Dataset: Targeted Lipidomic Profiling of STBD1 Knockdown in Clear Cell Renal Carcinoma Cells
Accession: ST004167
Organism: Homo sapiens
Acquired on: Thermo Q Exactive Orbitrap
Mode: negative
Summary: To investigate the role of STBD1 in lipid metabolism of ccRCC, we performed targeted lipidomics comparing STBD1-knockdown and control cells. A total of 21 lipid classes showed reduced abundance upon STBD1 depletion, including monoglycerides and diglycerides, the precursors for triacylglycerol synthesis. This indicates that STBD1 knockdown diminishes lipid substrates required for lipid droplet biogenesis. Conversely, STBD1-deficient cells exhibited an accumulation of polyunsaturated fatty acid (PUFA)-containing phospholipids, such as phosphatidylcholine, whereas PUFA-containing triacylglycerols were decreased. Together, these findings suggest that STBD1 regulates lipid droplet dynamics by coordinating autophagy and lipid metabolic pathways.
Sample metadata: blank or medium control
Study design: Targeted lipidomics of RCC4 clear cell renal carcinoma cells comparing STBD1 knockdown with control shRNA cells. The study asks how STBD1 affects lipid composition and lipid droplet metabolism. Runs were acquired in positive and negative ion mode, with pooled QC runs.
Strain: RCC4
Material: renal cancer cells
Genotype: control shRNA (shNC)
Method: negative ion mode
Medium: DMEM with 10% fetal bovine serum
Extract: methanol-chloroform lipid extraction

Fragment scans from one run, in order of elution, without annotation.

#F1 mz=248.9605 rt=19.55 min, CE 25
112.984 100

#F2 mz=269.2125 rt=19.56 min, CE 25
84.045 7
92.926 36
94.923 27
94.929 6
102.918 6
107.049 14
150.939 6
152.883 10
269.212 100

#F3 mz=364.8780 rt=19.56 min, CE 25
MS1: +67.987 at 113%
87.006 11
92.927 100
102.956 54
110.994 10
143.994 10
228.903 22

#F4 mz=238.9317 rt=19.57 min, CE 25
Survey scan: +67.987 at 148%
102.955 100
112.984 8
180.925 3
195.103 4
195.138 12

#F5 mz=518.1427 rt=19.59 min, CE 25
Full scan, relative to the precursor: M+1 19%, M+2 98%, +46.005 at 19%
119.946 50
121.068 16
125.872 23
139.023 16
409.138 100
482.166 57

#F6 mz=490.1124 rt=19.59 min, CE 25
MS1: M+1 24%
114.034 28
147.926 26
247.025 27
265.051 26
288.147 31
333.220 26
352.695 33
381.106 100
454.134 79

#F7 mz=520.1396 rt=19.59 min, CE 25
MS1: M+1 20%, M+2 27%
91.036 30
102.935 31
170.106 29
411.135 100
484.162 91
495.491 42
501.137 39

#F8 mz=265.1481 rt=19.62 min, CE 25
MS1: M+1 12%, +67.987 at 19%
96.958 5
133.850 3
220.820 6
265.148 100

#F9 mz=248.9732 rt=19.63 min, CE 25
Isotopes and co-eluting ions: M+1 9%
112.984 2
248.973 100

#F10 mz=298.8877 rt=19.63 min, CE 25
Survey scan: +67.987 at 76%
94.924 100
102.955 27
104.952 24
213.043 7
249.844 9
262.895 9

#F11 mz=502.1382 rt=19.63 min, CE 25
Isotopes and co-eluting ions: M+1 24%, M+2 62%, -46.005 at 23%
112.026 9
150.191 11
220.853 25
228.904 9
391.427 9
456.131 100
478.011 10

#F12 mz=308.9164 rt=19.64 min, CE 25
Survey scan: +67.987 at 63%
104.953 100
112.984 11
220.853 40

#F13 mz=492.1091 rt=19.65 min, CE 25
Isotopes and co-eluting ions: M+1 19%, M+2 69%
120.911 5
175.826 5
220.853 23
257.085 6
316.089 5
376.300 6
381.105 11
383.103 13
456.133 100
492.110 30

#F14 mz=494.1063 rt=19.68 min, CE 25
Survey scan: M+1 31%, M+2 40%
141.867 11
209.021 12
220.853 17
221.903 11
222.850 22
310.047 11
383.103 17
390.749 12
409.336 11
456.132 59
458.131 100
494.106 55

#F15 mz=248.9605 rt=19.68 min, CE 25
112.984 100

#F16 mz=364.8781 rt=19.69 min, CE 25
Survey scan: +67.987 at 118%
92.927 100
102.955 54
148.085 10
170.943 15
228.902 20
233.854 12

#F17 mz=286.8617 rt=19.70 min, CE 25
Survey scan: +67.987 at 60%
92.927 100
102.955 9
110.973 6
150.886 8

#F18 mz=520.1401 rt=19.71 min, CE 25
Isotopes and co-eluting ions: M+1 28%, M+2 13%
79.004 48
174.812 59
293.224 54
315.264 55
409.136 62
411.133 100

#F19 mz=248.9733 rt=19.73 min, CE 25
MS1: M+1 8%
112.984 2
248.973 100

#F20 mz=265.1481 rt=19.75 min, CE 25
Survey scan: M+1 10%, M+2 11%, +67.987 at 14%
96.958 3
220.820 4
265.148 100

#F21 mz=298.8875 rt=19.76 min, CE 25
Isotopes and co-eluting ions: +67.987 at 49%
77.975 8
94.924 100
102.955 20
104.952 31
110.125 6
155.966 7
202.831 8
227.192 7

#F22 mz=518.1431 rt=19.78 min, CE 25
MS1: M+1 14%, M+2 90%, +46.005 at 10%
119.945 50
187.932 23
409.137 100
482.165 42

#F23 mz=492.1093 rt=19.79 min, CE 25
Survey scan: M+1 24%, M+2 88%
76.873 6
210.953 6
220.853 32
337.280 8
383.102 17
454.137 8
456.133 100
492.110 44

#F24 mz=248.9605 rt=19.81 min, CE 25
112.984 100

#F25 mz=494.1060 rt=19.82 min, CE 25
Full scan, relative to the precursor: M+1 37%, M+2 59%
220.853 13
221.903 10
222.850 29
268.758 8
306.019 9
456.132 41
458.130 100
494.109 47

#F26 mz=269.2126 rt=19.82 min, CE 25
92.927 30
94.923 21
107.049 17
149.095 7
269.212 100

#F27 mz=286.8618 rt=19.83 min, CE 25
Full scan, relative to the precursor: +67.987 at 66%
92.927 100
102.955 11
119.100 5
150.886 8

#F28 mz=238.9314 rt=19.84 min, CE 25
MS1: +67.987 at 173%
88.963 4
102.956 100
112.865 3
112.984 8
195.139 8

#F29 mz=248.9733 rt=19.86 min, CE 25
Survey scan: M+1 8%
112.984 2
248.973 100

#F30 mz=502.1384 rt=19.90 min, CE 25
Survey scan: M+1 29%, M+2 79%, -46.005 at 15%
89.978 7
220.853 27
354.154 9
456.133 100

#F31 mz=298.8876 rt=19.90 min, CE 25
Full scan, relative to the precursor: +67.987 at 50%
94.924 100
102.955 21
104.952 23
172.883 6
187.841 6

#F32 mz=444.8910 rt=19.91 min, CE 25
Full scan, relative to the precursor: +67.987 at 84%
81.571 23
97.482 21
104.952 100
297.132 21
391.304 21

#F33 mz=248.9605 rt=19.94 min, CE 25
112.984 100

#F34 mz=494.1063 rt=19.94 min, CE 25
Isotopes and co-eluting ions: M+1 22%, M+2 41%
172.995 9
222.850 11
456.134 52
458.130 100
494.106 48

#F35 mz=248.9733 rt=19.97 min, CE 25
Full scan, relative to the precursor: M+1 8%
112.984 2
248.973 100

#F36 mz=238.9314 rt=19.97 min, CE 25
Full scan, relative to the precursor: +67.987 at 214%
102.955 100
112.984 8
128.097 3
181.053 4
195.139 11
206.942 5

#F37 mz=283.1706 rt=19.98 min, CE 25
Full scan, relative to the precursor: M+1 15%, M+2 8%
107.048 23
147.991 10
163.113 20
192.048 10
283.167 100

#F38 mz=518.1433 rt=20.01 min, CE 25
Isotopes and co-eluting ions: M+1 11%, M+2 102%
119.946 55
125.872 29
409.135 100
482.166 32

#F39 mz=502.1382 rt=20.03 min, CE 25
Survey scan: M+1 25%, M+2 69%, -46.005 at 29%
79.421 6
97.477 10
123.456 8
160.679 7
179.902 8
220.853 20
456.133 100

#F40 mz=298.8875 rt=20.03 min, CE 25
77.088 6
94.924 100
102.955 22
104.952 20
208.266 7
244.926 6
262.894 10

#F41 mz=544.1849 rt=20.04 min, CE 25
106.981 20
143.171 18
167.021 18
244.889 26
469.548 18
498.180 100
515.075 18

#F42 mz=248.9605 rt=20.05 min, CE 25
112.984 100

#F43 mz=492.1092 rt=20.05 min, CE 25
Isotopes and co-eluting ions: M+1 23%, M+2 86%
220.853 30
314.254 8
330.234 8
383.103 11
446.376 7
456.132 100
492.109 19

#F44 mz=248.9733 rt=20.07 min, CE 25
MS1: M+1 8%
112.984 2
248.973 100

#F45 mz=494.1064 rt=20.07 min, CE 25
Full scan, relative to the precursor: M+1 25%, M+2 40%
171.950 11
177.909 11
222.849 24
456.131 41
458.129 100
494.107 67

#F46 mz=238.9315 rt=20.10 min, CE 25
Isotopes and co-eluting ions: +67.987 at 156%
93.934 4
102.955 100
112.984 10
125.955 4
146.989 4
195.139 5
206.941 5
231.936 4

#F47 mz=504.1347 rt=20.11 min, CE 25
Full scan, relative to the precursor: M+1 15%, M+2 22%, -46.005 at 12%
133.888 13
181.883 13
222.850 21
231.932 30
453.751 15
456.651 13
458.130 100

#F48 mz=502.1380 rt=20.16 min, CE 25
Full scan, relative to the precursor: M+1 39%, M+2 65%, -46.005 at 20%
220.853 37
275.140 11
452.379 10
456.131 100
487.284 10

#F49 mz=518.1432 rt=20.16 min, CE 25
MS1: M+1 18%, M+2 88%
119.946 87
386.808 40
409.137 100
482.160 87

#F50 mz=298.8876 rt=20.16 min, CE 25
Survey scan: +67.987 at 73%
94.924 100
102.955 27
104.953 36
154.089 6

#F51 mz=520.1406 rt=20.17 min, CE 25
86.691 45
97.476 100
97.482 46
105.153 42
351.112 57
411.131 78
484.162 92

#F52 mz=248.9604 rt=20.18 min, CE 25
112.984 100

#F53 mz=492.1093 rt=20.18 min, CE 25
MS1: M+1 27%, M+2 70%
119.944 5
202.840 7
220.853 21
381.104 10
383.102 11
456.133 100
492.109 28

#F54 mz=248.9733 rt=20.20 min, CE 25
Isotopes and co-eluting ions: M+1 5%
112.984 1
248.973 100

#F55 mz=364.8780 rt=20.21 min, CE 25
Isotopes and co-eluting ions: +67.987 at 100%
92.927 100
102.955 77
121.867 10
150.990 12
228.903 18

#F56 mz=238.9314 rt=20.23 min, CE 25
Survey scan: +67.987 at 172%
102.955 100
112.984 8
143.000 3
169.052 4
195.139 9
214.215 4
226.796 4

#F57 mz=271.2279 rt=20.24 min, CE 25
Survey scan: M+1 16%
94.923 32
271.228 100

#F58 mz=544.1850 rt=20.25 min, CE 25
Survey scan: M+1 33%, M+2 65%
317.277 28
322.930 31
332.782 26
498.178 100

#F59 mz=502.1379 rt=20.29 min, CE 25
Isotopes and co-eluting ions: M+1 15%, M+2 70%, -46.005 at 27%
82.084 7
165.006 8
204.035 8
208.990 8
213.973 8
220.853 29
332.784 10
456.133 100

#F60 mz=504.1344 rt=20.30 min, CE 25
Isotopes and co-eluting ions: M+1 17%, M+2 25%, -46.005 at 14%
112.983 12
222.850 17
230.190 14
231.931 38
291.130 13
299.919 16
458.129 100

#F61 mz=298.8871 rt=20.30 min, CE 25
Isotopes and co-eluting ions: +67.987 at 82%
93.982 7
94.924 100
102.955 25
104.952 24

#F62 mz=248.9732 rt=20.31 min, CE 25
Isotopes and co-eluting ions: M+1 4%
112.985 1
248.973 100

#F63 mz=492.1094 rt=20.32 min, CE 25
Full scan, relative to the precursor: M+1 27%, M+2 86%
121.042 8
131.822 6
217.866 7
220.853 20
241.224 7
293.810 7
383.102 8
456.133 100
492.109 36
